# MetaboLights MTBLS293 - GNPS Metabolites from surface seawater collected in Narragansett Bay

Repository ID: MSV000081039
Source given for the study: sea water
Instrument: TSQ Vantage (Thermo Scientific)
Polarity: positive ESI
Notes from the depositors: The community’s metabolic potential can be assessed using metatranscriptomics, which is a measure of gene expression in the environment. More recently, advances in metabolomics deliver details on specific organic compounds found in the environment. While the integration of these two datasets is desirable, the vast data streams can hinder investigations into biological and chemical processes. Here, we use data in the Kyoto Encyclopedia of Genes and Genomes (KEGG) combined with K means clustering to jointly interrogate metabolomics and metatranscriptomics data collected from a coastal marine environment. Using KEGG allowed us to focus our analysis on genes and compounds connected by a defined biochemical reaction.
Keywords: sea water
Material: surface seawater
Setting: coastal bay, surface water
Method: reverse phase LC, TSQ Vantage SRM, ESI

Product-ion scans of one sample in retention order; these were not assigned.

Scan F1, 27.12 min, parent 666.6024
mass/charge = 215.247, 349.375, 352.985, 397.798, 401.336, 411.240, 412.186, 420.234, 423.357, 431.000, 434.154, 441.268, 454.062, 457.222, 459.530, 479.204, 495.309, 507.266, 547.525, 554.144, 607.264, 608.444, 617.705, 618.481, 620.343, 639.748, 640.289, 649.331
Relative intensity = 8, 24, 6, 10, 7, 12, 13, 8, 26, 6, 13, 9, 11, 10, 6, 6, 7, 8, 20, 8, 100, 31, 6, 6, 6, 6, 6, 53

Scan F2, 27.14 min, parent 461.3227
mass/charge = 141.043, 171.103, 199.110, 208.201, 238.098, 273.101, 283.346, 293.041, 294.206, 296.241, 327.313, 330.359, 333.153, 334.198, 335.209, 343.120, 363.380, 376.093, 378.138, 380.182, 396.862, 425.016, 433.381, 434.148, 438.146, 442.288, 443.215, 444.421
Relative intensity = 5, 4, 7, 4, 2, 4, 4, 100, 7, 3, 3, 4, 7, 3, 6, 3, 5, 5, 5, 5, 2, 6, 4, 5, 4, 15, 22, 3

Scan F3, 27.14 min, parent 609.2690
mass/charge = 485.228, 531.315, 532.330, 537.314, 538.245, 549.318, 550.314, 559.269, 560.374, 591.235, 592.233, 593.400
Relative intensity = 2, 13, 11, 5, 3, 8, 6, 3, 3, 91, 100, 4

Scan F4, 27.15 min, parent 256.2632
mass/charge = 73.924, 82.884, 85.061, 87.971, 89.090, 94.973, 97.120, 101.961, 103.043, 106.924, 108.991, 111.000, 116.069, 117.064, 130.087, 138.971, 144.053, 158.186, 173.213, 186.108, 186.936, 200.196, 201.059, 214.169, 215.984, 239.188, 239.996, 256.262
Relative intensity = 1, 2, 2, 32, 2, 2, 2, 26, 3, 1, 3, 2, 14, 3, 5, 3, 4, 6, 2, 5, 1, 4, 2, 5, 1, 2, 1, 100

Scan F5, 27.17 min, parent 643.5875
mass/charge = 233.005, 258.048, 296.265, 300.325, 311.257, 391.129, 418.421, 431.495, 449.000, 472.317, 477.077, 481.101, 507.186, 536.387, 537.409, 540.999, 545.234, 561.260, 574.726, 575.792, 585.223, 597.298, 600.373, 615.502, 624.753, 625.461, 626.034, 626.574
Relative intensity = 21, 11, 20, 10, 11, 11, 14, 13, 12, 17, 10, 12, 17, 12, 20, 11, 13, 29, 35, 14, 23, 32, 13, 14, 16, 100, 25, 10

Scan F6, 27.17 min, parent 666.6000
mass/charge = 256.302, 305.143, 313.046, 356.253, 410.160, 411.143, 430.163, 444.166, 487.035, 504.299, 513.703, 521.921, 526.945, 580.446, 584.443, 589.767, 599.301, 605.345, 606.338, 607.365, 610.261, 612.186, 623.528, 634.453, 638.500, 648.218, 648.996, 649.547
Relative intensity = 12, 13, 11, 12, 12, 87, 12, 10, 13, 14, 18, 13, 12, 15, 16, 15, 16, 12, 35, 100, 10, 11, 20, 12, 12, 21, 30, 18

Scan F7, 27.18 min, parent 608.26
mass/charge = 198.166, 401.154, 420.308, 448.325, 460.328, 463.288, 477.239, 487.530, 492.308, 515.511, 521.329, 531.323, 535.145, 536.258, 537.207, 547.328, 548.143, 549.212, 551.271, 558.181, 559.070, 576.223, 589.375, 590.206, 591.150, 593.050
Relative intensity = 3, 2, 2, 5, 2, 2, 4, 2, 5, 4, 3, 13, 5, 45, 3, 16, 37, 20, 3, 3, 3, 13, 7, 3, 100, 2

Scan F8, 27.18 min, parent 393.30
mass/charge = 119.143, 149.020, 150.979, 155.059, 167.087, 169.055, 189.206, 225.138, 226.211, 231.149, 239.281, 252.254, 259.213, 275.095, 280.070, 281.277, 284.013, 305.157, 335.018, 336.310, 337.390, 345.132, 351.091, 351.940, 357.387, 360.234, 365.158, 375.120
Relative intensity = 9, 21, 8, 8, 11, 17, 9, 10, 75, 9, 10, 20, 9, 12, 14, 100, 9, 11, 8, 15, 15, 12, 16, 14, 17, 8, 12, 59

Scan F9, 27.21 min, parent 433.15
mass/charge = 130.978, 191.098, 252.995, 255.190, 259.087, 293.244, 299.370, 313.230, 315.108, 319.118, 321.282, 347.149, 363.352, 364.313, 365.261, 372.076, 375.167, 387.156, 389.659, 391.178, 392.222, 401.039, 404.270, 405.237, 409.196, 409.999, 414.259, 415.107
Relative intensity = 8, 7, 8, 6, 8, 14, 15, 8, 7, 11, 9, 11, 6, 11, 8, 10, 8, 29, 7, 56, 18, 17, 8, 7, 9, 12, 61, 100

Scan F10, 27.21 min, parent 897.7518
mass/charge = 320.322, 321.353, 483.420, 561.040, 581.636, 613.054, 614.534, 615.788, 631.279, 640.485, 668.195, 702.417, 709.815, 761.005, 769.294, 771.727, 777.502, 796.316, 820.320, 822.542, 825.599, 837.393, 853.420, 859.674, 861.069, 865.454, 878.787, 879.929
Relative intensity = 10, 13, 9, 31, 12, 17, 14, 18, 7, 100, 15, 19, 9, 9, 17, 10, 28, 15, 18, 7, 13, 31, 16, 26, 62, 7, 10, 12

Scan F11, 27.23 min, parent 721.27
mass/charge = 308.255, 320.887, 406.778, 448.186, 468.137, 535.252, 537.648, 548.456, 548.969, 582.298, 591.217, 595.420, 601.415, 602.992, 605.481, 634.643, 638.339, 640.899, 647.699, 660.410, 661.373, 663.390, 674.763, 675.424, 685.271, 691.475, 693.477, 703.107
Relative intensity = 3, 3, 4, 3, 8, 3, 5, 5, 3, 5, 4, 9, 20, 3, 3, 5, 6, 11, 6, 12, 100, 4, 6, 7, 4, 7, 8, 57

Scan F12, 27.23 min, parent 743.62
mass/charge = 315.222, 364.135, 434.229, 449.475, 460.668, 487.368, 488.511, 506.144, 511.528, 537.137, 542.815, 574.228, 592.202, 607.330, 616.764, 626.159, 631.040, 643.070, 653.167, 663.348, 683.395, 697.412, 699.193, 707.480, 708.603, 724.875, 725.479, 726.256
Relative intensity = 6, 6, 7, 11, 11, 7, 34, 6, 6, 6, 11, 7, 6, 19, 7, 8, 16, 11, 9, 100, 15, 30, 15, 8, 22, 15, 55, 14

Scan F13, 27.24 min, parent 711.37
mass/charge = 271.105, 343.426, 344.948, 362.007, 383.300, 399.491, 513.465, 514.396, 535.391, 543.454, 547.301, 557.313, 581.122, 583.491, 584.988, 590.391, 591.241, 607.088, 628.131, 629.177, 631.199, 643.696, 651.249, 652.219, 657.368, 662.638, 693.253, 694.639
Relative intensity = 85, 13, 32, 15, 12, 18, 17, 20, 25, 17, 21, 23, 16, 18, 24, 16, 24, 14, 43, 21, 14, 24, 100, 15, 19, 15, 76, 21

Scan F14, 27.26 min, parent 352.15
mass/charge = 177.223, 183.020, 188.173, 214.207, 221.991, 227.143, 228.108, 240.266, 242.228, 260.173, 264.209, 267.151, 269.215, 270.295, 271.163, 281.278, 289.239, 292.011, 296.084, 306.115, 311.128, 316.723, 322.218, 325.122, 333.251, 334.257, 335.286, 337.251
Relative intensity = 10, 7, 11, 10, 9, 11, 29, 7, 8, 8, 9, 8, 21, 100, 15, 10, 10, 21, 17, 9, 65, 12, 22, 9, 10, 81, 52, 7

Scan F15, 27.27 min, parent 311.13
mass/charge = 93.064, 107.123, 123.036, 128.021, 135.103, 142.093, 149.079, 156.146, 161.141, 163.125, 174.955, 191.092, 199.038, 227.086, 228.208, 229.035, 235.091, 240.281, 242.858, 259.235, 265.146, 269.291, 275.227, 282.003, 283.021, 292.813, 293.318, 294.108
Relative intensity = 17, 21, 16, 27, 64, 42, 42, 22, 20, 28, 27, 22, 22, 39, 100, 16, 19, 24, 83, 14, 33, 20, 19, 14, 34, 62, 38, 55

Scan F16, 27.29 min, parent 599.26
mass/charge = 259.304, 292.147, 311.132, 312.111, 335.330, 346.923, 350.166, 354.085, 362.200, 389.252, 431.230, 437.123, 462.756, 463.419, 478.705, 508.105, 519.346, 521.028, 530.457, 531.642, 555.533, 569.990, 580.356, 581.100, 581.836
Relative intensity = 2, 2, 100, 3, 2, 3, 3, 3, 3, 2, 6, 12, 3, 3, 3, 2, 3, 2, 5, 2, 3, 3, 6, 13, 4

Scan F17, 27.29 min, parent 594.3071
mass/charge = 252.216, 310.310, 311.027, 391.411, 409.409, 415.869, 429.051, 459.400, 468.204, 469.159, 484.069, 487.489, 489.274, 493.299, 497.023, 512.325, 513.552, 533.241, 534.362, 547.133, 550.356, 551.444, 557.696, 565.354, 575.301, 576.368, 577.181, 584.913
Relative intensity = 11, 15, 22, 12, 14, 12, 12, 26, 12, 16, 16, 11, 23, 20, 14, 23, 40, 24, 50, 15, 17, 14, 14, 14, 65, 100, 26, 15

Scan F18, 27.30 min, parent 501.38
mass/charge = 178.202, 235.070, 291.319, 299.317, 313.983, 329.330, 331.219, 353.018, 355.112, 357.317, 377.195, 389.347, 392.842, 403.363, 413.239, 421.316, 433.270, 436.186, 445.023, 455.110, 457.347, 459.311, 463.308, 465.077, 473.183, 483.368, 484.404, 501.377
Relative intensity = 1, 1, 1, 1, 1, 2, 1, 1, 2, 1, 1, 1, 2, 1, 2, 1, 5, 1, 4, 1, 2, 2, 2, 1, 2, 27, 3, 100

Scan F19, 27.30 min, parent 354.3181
mass/charge = 111.109, 217.155, 218.956, 225.252, 257.083, 271.978, 273.068, 284.271, 287.060, 295.099, 296.129, 297.068, 309.146, 313.196, 314.190, 331.006, 332.172, 337.225, 338.130, 340.323
Relative intensity = 2, 3, 5, 2, 2, 2, 3, 3, 2, 6, 5, 2, 3, 67, 100, 22, 44, 17, 7, 2

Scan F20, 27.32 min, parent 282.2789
mass/charge = 95.081, 97.035, 109.133, 110.969, 113.971, 121.025, 123.127, 128.075, 134.004, 135.028, 142.054, 148.997, 153.185, 163.084, 165.119, 167.106, 170.003, 177.141, 181.079, 184.137, 191.069, 211.102, 212.148, 226.222, 240.215, 247.202, 264.249, 265.207
Relative intensity = 5, 3, 3, 3, 4, 5, 4, 5, 8, 8, 4, 9, 3, 8, 3, 3, 6, 9, 3, 6, 6, 3, 5, 5, 5, 97, 3, 100

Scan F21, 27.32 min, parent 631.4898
mass/charge = 274.142, 295.265, 307.261, 319.140, 335.291, 343.072, 351.331, 375.281, 398.424, 471.316, 494.656, 502.074, 539.092, 541.609, 549.364, 550.459, 562.968, 571.420, 572.976, 574.149, 578.241, 586.265, 587.638, 599.340, 602.492, 603.452, 613.284, 614.397
Relative intensity = 5, 6, 9, 100, 9, 15, 5, 35, 5, 6, 9, 5, 9, 8, 7, 6, 13, 29, 8, 5, 6, 9, 10, 6, 7, 10, 29, 9

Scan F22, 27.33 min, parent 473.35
mass/charge = 134.958, 272.076, 295.141, 311.102, 319.703, 347.021, 352.958, 373.248, 413.244, 427.304, 428.148, 429.327, 431.129, 437.194, 453.806, 455.340, 456.334
Relative intensity = 4, 2, 30, 3, 3, 3, 2, 3, 90, 2, 2, 2, 100, 2, 2, 7, 8

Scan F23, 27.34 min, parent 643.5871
mass/charge = 249.139, 286.887, 364.233, 366.332, 396.438, 430.858, 477.377, 482.366, 486.137, 492.789, 501.438, 507.211, 514.228, 517.432, 524.315, 538.408, 555.966, 565.158, 567.195, 574.951, 576.479, 607.602, 608.128, 609.174, 615.656, 626.009, 626.574, 627.200
Relative intensity = 22, 22, 42, 30, 22, 37, 25, 20, 32, 29, 22, 51, 43, 21, 22, 54, 50, 29, 27, 34, 24, 21, 40, 39, 42, 69, 100, 62

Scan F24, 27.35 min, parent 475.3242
mass/charge = 259.925, 295.230, 297.130, 362.305, 394.155, 407.243, 413.200, 414.254, 415.202, 416.226, 431.701, 432.322, 433.309, 447.203, 456.355, 457.315, 458.331
Relative intensity = 3, 3, 4, 6, 16, 4, 5, 39, 17, 4, 8, 30, 23, 4, 15, 100, 26

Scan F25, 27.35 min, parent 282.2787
mass/charge = 95.033, 96.886, 110.008, 121.034, 123.045, 134.942, 135.984, 137.077, 149.149, 150.093, 151.078, 152.011, 153.139, 163.085, 164.147, 170.076, 178.091, 184.157, 185.180, 191.119, 199.167, 212.253, 226.257, 242.053, 247.178, 248.191, 265.246, 266.176
Relative intensity = 5, 4, 3, 3, 3, 6, 4, 4, 7, 7, 3, 3, 3, 4, 6, 3, 5, 3, 3, 3, 5, 4, 3, 3, 31, 87, 38, 100

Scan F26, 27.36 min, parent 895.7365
mass/charge = 291.077, 351.360, 573.040, 607.656, 614.785, 637.398, 657.500, 691.616, 709.535, 711.334, 715.503, 765.284, 769.054, 775.333, 779.084, 805.262, 826.763, 827.312, 835.359, 856.826, 859.173, 877.634
Relative intensity = 6, 4, 14, 4, 18, 18, 9, 7, 4, 9, 5, 6, 8, 30, 11, 6, 7, 9, 100, 10, 17, 7

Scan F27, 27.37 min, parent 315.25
mass/charge = 184.937, 241.068, 259.043, 297.273
Relative intensity = 20, 100, 17, 3

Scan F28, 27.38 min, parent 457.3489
mass/charge = 185.033, 217.097, 227.241, 270.975, 279.182, 291.072, 295.088, 306.131, 351.192, 352.741, 374.429, 376.240, 377.190, 383.167, 389.159, 397.426, 399.276, 401.106, 412.321, 414.480, 415.065, 426.195, 427.926, 429.354, 430.225, 438.519, 439.160, 440.195
Relative intensity = 15, 13, 26, 41, 34, 17, 39, 58, 26, 14, 14, 34, 50, 15, 16, 26, 24, 26, 82, 14, 16, 18, 17, 15, 24, 74, 100, 53

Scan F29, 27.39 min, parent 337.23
mass/charge = 109.083, 147.049, 151.161, 173.116, 175.092, 200.095, 203.186, 212.970, 217.006, 219.154, 222.980, 230.982, 248.899, 267.235, 268.187, 282.895, 287.260, 291.312, 294.203, 295.296, 296.044, 297.810, 300.740, 305.214, 306.342, 319.024, 320.183, 322.263
Relative intensity = 25, 19, 12, 11, 19, 14, 16, 11, 24, 28, 17, 23, 24, 25, 12, 19, 92, 32, 36, 42, 20, 15, 13, 32, 16, 100, 19, 42

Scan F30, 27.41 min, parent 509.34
mass/charge = 197.112, 203.155, 253.193, 278.984, 284.184, 313.365, 315.169, 333.095, 338.409, 347.068, 348.198, 373.135, 392.244, 393.246, 404.174, 409.345, 435.308, 441.043, 449.306, 453.039, 463.210, 464.276, 465.326, 466.163, 473.215, 482.160, 491.404, 492.521
Relative intensity = 74, 8, 71, 8, 7, 29, 6, 8, 8, 100, 28, 17, 9, 8, 7, 12, 22, 62, 25, 8, 35, 7, 17, 7, 16, 24, 93, 14

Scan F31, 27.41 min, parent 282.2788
mass/charge = 98.026, 123.084, 135.053, 136.110, 137.026, 142.080, 149.075, 157.009, 164.142, 185.182, 186.051, 196.078, 199.005, 213.207, 214.265, 227.113, 228.165, 238.152, 242.045, 243.086, 247.294, 248.193, 249.136, 254.109, 256.175, 265.329, 266.239, 267.154
Relative intensity = 4, 3, 3, 8, 4, 3, 4, 3, 8, 5, 4, 3, 4, 3, 4, 3, 6, 5, 5, 4, 5, 28, 79, 4, 3, 3, 45, 100

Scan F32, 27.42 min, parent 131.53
mass/charge = 74.029, 85.878, 111.079, 112.960
Relative intensity = 5, 3, 100, 8

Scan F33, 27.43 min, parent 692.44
mass/charge = 272.978, 321.102, 353.239, 363.927, 369.130, 411.050, 465.485, 503.448, 518.558, 525.377, 547.343, 556.729, 573.394, 587.260, 624.402, 631.331, 632.257, 633.591, 636.331, 646.362, 647.403, 648.230, 656.468, 662.972, 668.888, 673.654, 674.660, 675.367
Relative intensity = 6, 6, 8, 7, 21, 100, 6, 8, 11, 10, 7, 16, 6, 6, 10, 16, 9, 9, 8, 7, 17, 14, 7, 10, 8, 24, 20, 18

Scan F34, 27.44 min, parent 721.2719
mass/charge = 395.206, 425.078, 470.357, 479.201, 481.374, 499.175, 505.458, 535.912, 542.473, 549.332, 551.182, 552.496, 557.474, 558.232, 562.556, 601.235, 602.358, 641.858, 661.340, 662.325, 664.729, 675.875, 683.733, 686.066, 691.558, 692.841, 703.542, 704.358
Relative intensity = 9, 6, 8, 5, 6, 3, 8, 4, 6, 5, 6, 6, 8, 4, 5, 19, 5, 5, 100, 26, 3, 5, 5, 9, 9, 21, 5, 7

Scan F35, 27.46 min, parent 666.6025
mass/charge = 333.157, 365.311, 368.766, 408.305, 411.887, 423.238, 462.181, 496.413, 506.356, 513.385, 530.638, 536.477, 547.410, 548.290, 582.275, 585.162, 599.127, 599.688, 600.277, 607.404, 608.293, 621.721, 623.616, 624.462, 625.570, 640.307, 649.513, 650.196
Relative intensity = 6, 6, 6, 7, 6, 16, 11, 6, 6, 8, 11, 6, 14, 6, 6, 6, 32, 7, 7, 100, 20, 8, 6, 6, 8, 16, 19, 12

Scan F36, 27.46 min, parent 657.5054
mass/charge = 303.343, 319.198, 320.148, 321.314, 375.160, 377.167, 477.465, 485.377, 486.156, 495.092, 521.285, 522.011, 539.847, 575.348, 576.577, 585.320, 588.849, 597.087, 599.305, 610.979, 619.315, 621.197, 627.325, 629.414, 638.918, 639.627, 640.422, 657.497
Relative intensity = 8, 100, 10, 6, 46, 5, 8, 8, 5, 10, 5, 8, 6, 11, 6, 13, 8, 11, 42, 6, 5, 7, 10, 7, 12, 27, 10, 66

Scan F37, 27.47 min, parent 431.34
mass/charge = 226.872, 247.133, 250.164, 264.327, 271.272, 291.025, 294.924, 301.376, 318.074, 362.786, 371.263, 380.978, 387.099, 388.205, 390.150, 412.268, 413.280, 417.326, 422.333
Relative intensity = 9, 2, 4, 3, 2, 4, 6, 2, 2, 32, 2, 2, 3, 3, 4, 2, 100, 2, 4

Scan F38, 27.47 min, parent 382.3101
mass/charge = 116.981, 132.973, 159.054, 173.042, 185.145, 213.033, 223.113, 255.098, 300.153, 364.326
Relative intensity = 3, 3, 15, 10, 3, 2, 3, 4, 100, 4

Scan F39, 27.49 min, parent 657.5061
mass/charge = 259.108, 319.228, 320.343, 347.134, 356.781, 357.328, 370.251, 375.146, 431.298, 450.307, 461.239, 483.934, 524.177, 541.591, 563.864, 596.307, 598.249, 599.403, 600.253, 612.038, 612.815, 614.372, 622.201, 623.301, 639.766, 640.266, 640.875, 641.467
Relative intensity = 12, 100, 22, 13, 29, 10, 20, 70, 20, 11, 20, 14, 10, 16, 17, 13, 37, 44, 26, 13, 15, 37, 18, 31, 14, 59, 17, 34

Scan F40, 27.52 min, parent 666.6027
mass/charge = 383.067, 403.093, 417.054, 446.915, 453.189, 475.045, 492.438, 524.164, 530.538, 545.393, 546.303, 547.208, 568.423, 573.585, 577.368, 584.649, 595.446, 598.654, 602.407, 605.475, 606.284, 607.313, 608.090, 630.458, 631.547, 634.382, 648.317, 649.205
Relative intensity = 8, 7, 10, 7, 7, 7, 21, 7, 7, 8, 12, 14, 12, 7, 13, 14, 8, 8, 7, 8, 57, 100, 26, 11, 7, 15, 20, 42

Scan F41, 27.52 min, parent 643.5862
mass/charge = 283.159, 303.251, 325.170, 373.223, 386.964, 393.278, 402.962, 438.946, 461.311, 481.410, 485.295, 491.485, 496.438, 503.528, 533.744, 559.018, 561.357, 562.110, 571.418, 572.314, 573.861, 574.728, 580.103, 583.441, 587.459, 596.906, 625.311, 626.103
Relative intensity = 29, 24, 29, 22, 23, 21, 23, 51, 38, 56, 31, 21, 23, 38, 26, 62, 53, 27, 25, 33, 29, 56, 24, 27, 45, 22, 100, 61

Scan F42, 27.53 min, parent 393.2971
mass/charge = 148.816, 149.992, 199.223, 226.161, 227.096, 230.930, 237.223, 241.156, 259.138, 281.226, 289.151, 292.964, 296.908, 310.314, 313.332, 320.345, 321.138, 325.203, 335.371, 337.164, 348.339, 349.293, 349.913, 351.032, 352.143, 361.176, 364.282, 375.325
Relative intensity = 22, 12, 11, 21, 9, 10, 15, 7, 17, 100, 15, 9, 14, 9, 8, 11, 7, 51, 6, 14, 10, 10, 10, 15, 15, 8, 11, 31

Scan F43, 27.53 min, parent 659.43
mass/charge = 259.110, 259.770, 319.293, 320.249, 321.295, 325.156, 357.264, 375.064, 376.298, 377.460, 389.365, 406.942, 431.516, 482.378, 494.377, 496.563, 530.507, 537.486, 539.296, 555.399, 562.688, 579.457, 599.298, 600.283, 612.762, 615.296, 640.536, 641.250
Relative intensity = 15, 6, 17, 13, 4, 10, 100, 7, 8, 6, 5, 5, 4, 4, 3, 3, 6, 4, 5, 3, 3, 5, 15, 7, 5, 5, 3, 10

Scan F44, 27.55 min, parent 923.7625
mass/charge = 319.280, 395.115, 456.485, 509.280, 611.622, 627.613, 635.519, 638.249, 639.631, 640.417, 667.341, 715.567, 743.403, 765.502, 795.509, 803.542, 804.536, 807.000, 809.483, 823.146, 855.284, 863.427, 864.162, 877.264, 886.987, 893.194, 893.694, 905.655
Relative intensity = 5, 2, 3, 2, 4, 3, 3, 5, 9, 13, 3, 4, 3, 5, 3, 10, 2, 4, 3, 7, 2, 100, 3, 9, 11, 5, 2, 7

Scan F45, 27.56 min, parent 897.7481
mass/charge = 319.294, 320.053, 321.384, 477.011, 528.562, 545.204, 577.517, 599.495, 600.420, 613.426, 615.604, 616.550, 640.526, 641.452, 642.570, 659.502, 682.677, 716.497, 762.268, 764.428, 766.617, 787.416, 830.413, 838.500, 839.714, 852.730, 870.218, 880.187
Relative intensity = 20, 9, 39, 7, 5, 5, 13, 10, 6, 48, 61, 23, 29, 100, 18, 8, 8, 7, 16, 6, 6, 5, 6, 17, 18, 7, 8, 11

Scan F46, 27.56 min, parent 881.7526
mass/charge = 329.150, 375.168, 483.174, 573.134, 603.709, 607.625, 638.581, 648.386, 669.145, 693.581, 711.474, 713.076, 737.660, 761.065, 761.771, 765.020, 775.261, 807.146, 812.986, 817.558, 821.463, 823.221, 825.225, 834.697, 835.720, 837.541, 853.571, 863.361
Relative intensity = 5, 5, 6, 18, 3, 12, 6, 9, 8, 14, 7, 7, 6, 5, 6, 67, 4, 9, 12, 5, 100, 20, 8, 7, 5, 15, 4, 3

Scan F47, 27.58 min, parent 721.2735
mass/charge = 362.670, 409.263, 415.962, 424.335, 471.309, 531.630, 547.514, 558.423, 561.574, 563.229, 580.456, 584.542, 599.690, 601.632, 605.560, 613.503, 640.876, 643.791, 660.235, 661.406, 669.406, 671.231, 677.204, 683.222, 691.059, 703.157, 703.689, 704.376
Relative intensity = 3, 2, 4, 2, 3, 5, 4, 2, 8, 3, 3, 8, 4, 11, 4, 3, 13, 6, 12, 100, 3, 4, 3, 3, 3, 11, 5, 4

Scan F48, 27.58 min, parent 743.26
mass/charge = 354.251, 469.104, 476.425, 487.561, 491.385, 538.616, 545.323, 551.098, 551.684, 578.152, 613.226, 625.453, 634.756, 641.105, 655.371, 663.361, 682.544, 683.359, 684.309, 685.447, 696.678, 697.323, 707.464, 708.069, 724.381, 725.358, 726.141, 743.251
Relative intensity = 12, 22, 14, 22, 23, 15, 19, 24, 12, 17, 33, 14, 12, 21, 23, 100, 14, 39, 20, 72, 24, 12, 26, 16, 24, 69, 20, 37

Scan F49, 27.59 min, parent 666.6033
mass/charge = 340.286, 384.333, 427.235, 457.747, 486.470, 502.051, 530.571, 546.428, 548.564, 549.436, 550.057, 553.725, 556.176, 586.414, 594.261, 599.223, 607.336, 608.200, 609.164, 613.394, 624.501, 633.158, 636.013, 636.578, 637.467, 650.390, 651.017, 663.679
Relative intensity = 7, 7, 8, 12, 7, 7, 6, 7, 17, 19, 8, 8, 8, 10, 16, 6, 12, 43, 100, 10, 10, 10, 8, 6, 8, 25, 20, 7

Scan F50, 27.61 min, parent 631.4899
mass/charge = 293.314, 319.160, 320.279, 329.255, 335.995, 375.306, 376.231, 463.068, 471.187, 495.943, 514.333, 515.062, 519.917, 526.560, 559.359, 560.401, 563.915, 564.450, 571.362, 572.363, 573.416, 587.567, 588.478, 605.636, 613.757, 614.477, 615.149, 623.204
Relative intensity = 6, 100, 33, 6, 7, 44, 19, 10, 10, 10, 6, 9, 12, 5, 7, 5, 6, 6, 7, 10, 15, 11, 6, 6, 14, 16, 12, 10

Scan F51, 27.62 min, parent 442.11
mass/charge = 248.949, 254.796, 256.782, 274.270, 280.157, 282.195, 287.176, 294.235, 299.201, 304.013, 307.298, 315.205, 317.083, 329.162, 337.119, 360.151, 362.076, 382.441, 383.416, 395.321, 398.213, 399.143, 404.313, 411.136, 423.374, 424.146, 425.161, 433.135
Relative intensity = 3, 3, 3, 7, 100, 3, 3, 4, 3, 4, 3, 9, 2, 3, 2, 7, 6, 4, 4, 5, 4, 2, 4, 15, 26, 10, 12, 3
